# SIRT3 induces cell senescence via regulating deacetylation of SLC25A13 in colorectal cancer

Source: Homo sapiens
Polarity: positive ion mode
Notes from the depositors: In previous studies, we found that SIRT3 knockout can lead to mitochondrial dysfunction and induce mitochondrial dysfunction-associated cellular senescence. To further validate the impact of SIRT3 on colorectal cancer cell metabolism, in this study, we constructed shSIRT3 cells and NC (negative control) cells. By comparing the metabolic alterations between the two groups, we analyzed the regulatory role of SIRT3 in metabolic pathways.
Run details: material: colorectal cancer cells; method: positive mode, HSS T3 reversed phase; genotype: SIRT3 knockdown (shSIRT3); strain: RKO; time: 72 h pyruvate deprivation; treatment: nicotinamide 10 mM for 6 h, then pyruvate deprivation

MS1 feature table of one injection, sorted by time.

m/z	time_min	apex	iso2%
254.210	11.09	2.6e6	-
109.521	11.09	2.0e6	-
207.016	11.09	1.5e6	-
382.233	11.09	1.0e6	-
457.397	11.09	6.9e5	-
279.092	11.09	5.6e5	-
123.116	11.09	4.9e5	-
165.982	11.09	4.3e5	-
527.293	11.09	3.6e5	-
344.220	11.09	3.4e5	-
496.265	11.09	3.1e5	-
374.361	11.10	1.7e6	-
426.295	11.10	8.8e5	-
238.215	11.10	5.4e5	-
242.210	11.10	5.3e5	-
366.290	11.10	3.8e5	-
520.337	11.10	3.0e5	-
424.243	11.12	7.4e5	-
288.142	11.12	4.7e5	-
265.181	11.13	1.2e6	-
470.285	11.13	5.7e5	-
448.340	11.13	5.3e5	-
346.330	11.15	4.5e6	-
447.199	11.15	1.5e6	-
529.354	11.15	9.7e5	-
454.290	11.15	9.2e5	-
298.345	11.15	8.0e5	-
281.294	11.15	6.6e5	-
469.181	11.15	3.8e5	-
466.291	11.17	3.5e6	-
429.188	11.17	2.1e6	-
131.053	11.17	5.9e5	-
340.319	11.17	4.6e5	-
344.314	11.17	4.0e5	-
181.075	11.17	3.4e5	-
512.332	11.18	1.5e6	-
111.519	11.18	7.4e5	-
446.215	11.18	4.8e5	-
147.080	11.18	3.3e5	-
242.283	11.20	2.9e6	-
328.319	11.20	1.8e6	-
273.089	11.20	1.6e6	-
110.522	11.20	1.1e6	-
448.244	11.20	3.8e5	-
599.500	11.20	3.1e5	-
90.507	11.21	1.8e6	-
438.295	11.21	6.4e5	-
453.366	11.21	5.7e5	-
400.376	11.21	5.4e5	-
355.231	11.21	5.1e5	-
195.992	11.21	3.9e5	-
131.533	11.23	3.5e6	-
284.220	11.23	2.2e6	-
266.210	11.23	6.8e5	-
303.172	11.23	5.4e5	-
171.076	11.23	5.3e5	-
544.337	11.23	4.2e5	-
312.324	11.24	3.2e6	-
206.066	11.24	2.0e6	-
181.014	11.24	1.6e6	-
402.356	11.24	1.0e6	-
490.290	11.24	8.3e5	-
372.345	11.24	8.3e5	-
525.299	11.24	5.1e5	-
132.035	11.24	4.9e5	-
675.389	11.24	3.2e5	-
84.057	11.24	3.2e5	-
195.137	11.26	1.0e6	-
112.519	11.26	8.9e5	-
272.184	11.26	7.9e5	-
300.215	11.26	4.0e5	-
400.340	11.27	1.9e6	-
110.522	11.27	1.2e6	-
447.199	11.27	1.1e6	-
523.356	11.27	8.7e5	-
214.089	11.27	7.2e5	-
91.505	11.27	7.0e5	-
279.230	11.27	4.6e5	-
239.211	11.27	4.4e5	-
426.821	11.27	3.8e5	-
310.158	11.27	3.7e5	-
351.321	11.29	8.9e5	-
354.335	11.29	6.9e5	-
112.518	11.29	4.5e5	-
361.272	11.29	3.7e5	-
121.023	11.30	8.2e5	-
302.213	11.30	5.0e5	-
680.251	11.30	4.0e5	-
132.531	11.32	1.5e6	-
159.080	11.32	1.4e6	-
113.017	11.32	1.4e6	-
256.298	11.32	9.5e5	-
548.297	11.32	7.9e5	-
838.545	11.32	6.1e5	-
226.011	11.32	5.1e5	-
400.762	11.32	4.3e5	-
209.012	11.33	6.4e5	-
355.061	11.33	6.1e5	-
183.009	11.33	6.1e5	-
511.301	11.33	3.1e5	-
81.394	11.33	3.0e5	-
426.355	11.35	1.7e6	-
284.330	11.35	1.2e6	-
357.017	11.35	6.5e5	-
215.223	11.35	6.3e5	-
359.014	11.35	5.3e5	-
702.535	11.35	4.5e5	-
429.440	11.35	4.2e5	-
524.296	11.37	2.1e6	-
184.985	11.37	1.9e6	-
510.390	11.37	6.9e5	-
186.980	11.37	6.8e5	-
431.204	11.38	4.6e6	-
133.064	11.38	2.2e6	-
371.325	11.38	1.9e6	-
453.186	11.38	1.4e6	-
528.306	11.38	1.3e6	-
476.262	11.38	8.8e5	-
652.220	11.38	8.1e5	-
105.070	11.38	6.9e5	-
498.317	11.38	6.1e5	-
258.205	11.38	4.8e5	-
588.357	11.38	4.5e5	-
478.290	11.38	4.0e5	-
155.993	11.38	3.4e5	-
546.318	11.40	1.7e6	-
408.291	11.40	1.6e6	-
448.231	11.40	1.4e6	-
657.175	11.40	1.2e6	-
339.288	11.40	8.9e5	-
506.358	11.40	5.9e5	-
635.194	11.40	3.7e5	-
242.210	11.40	3.5e5	-
496.337	11.41	2.6e6	-
265.267	11.41	7.8e5	-
277.178	11.41	5.7e5	-
510.353	11.41	4.7e5	-
673.149	11.41	3.3e5	-
282.314	11.41	3.1e5	-
415.209	11.43	1.8e6	-
460.267	11.43	6.6e5	-
212.142	11.43	3.2e5	-
440.407	11.44	2.4e6	-
473.466	11.44	5.9e5	-
368.350	11.46	6.2e5	-
285.198	11.46	5.0e5	-
362.270	11.46	3.9e5	-
84.064	11.48	2.5e6	-
314.340	11.48	1.8e6	-
172.169	11.48	6.4e5	-
522.353	11.49	2.7e6	-
374.361	11.49	1.1e6	-
209.153	11.49	3.3e5	-
768.548	11.51	1.6e6	-
490.288	11.51	1.2e6	-
128.089	11.51	7.8e5	-
100.058	11.51	7.6e5	-
552.400	11.51	6.7e5	-
494.358	11.51	6.0e5	-
464.311	11.51	5.4e5	-
492.342	11.51	4.8e5	-
357.801	11.51	3.6e5	-
156.120	11.52	5.3e6	-
98.984	11.52	3.4e6	-
526.311	11.52	5.5e5	-
385.341	11.52	4.8e5	-
537.372	11.52	3.9e5	-
399.762	11.52	3.1e5	-
227.211	11.54	1.1e6	-
584.316	11.54	8.7e5	-
353.296	11.54	3.5e5	-
372.064	11.54	3.3e5	-
330.272	11.54	3.1e5	-
270.314	11.55	3.2e6	-
140.010	11.55	2.3e6	-
250.999	11.55	2.0e6	-
252.996	11.55	1.4e6	-
498.280	11.55	1.0e6	-
360.360	11.55	7.6e5	-
174.991	11.55	6.8e5	-
130.533	11.55	3.6e5	-
453.186	11.57	1.5e6	-
274.182	11.57	1.3e6	-
263.080	11.57	1.2e6	-
370.402	11.57	8.1e5	-
769.552	11.57	7.6e5	-
81.045	11.57	7.5e5	-
572.333	11.57	6.8e5	-
544.303	11.57	4.4e5	-
316.283	11.57	4.0e5	-
297.132	11.58	4.8e6	-
431.204	11.58	4.6e6	-
133.064	11.58	1.7e6	-
110.522	11.58	1.7e6	-
448.230	11.58	9.6e5	-
546.350	11.58	9.3e5	-
82.053	11.58	6.7e5	-
450.259	11.58	4.4e5	-
310.160	11.58	3.8e5	-
245.732	11.60	1.9e6	-
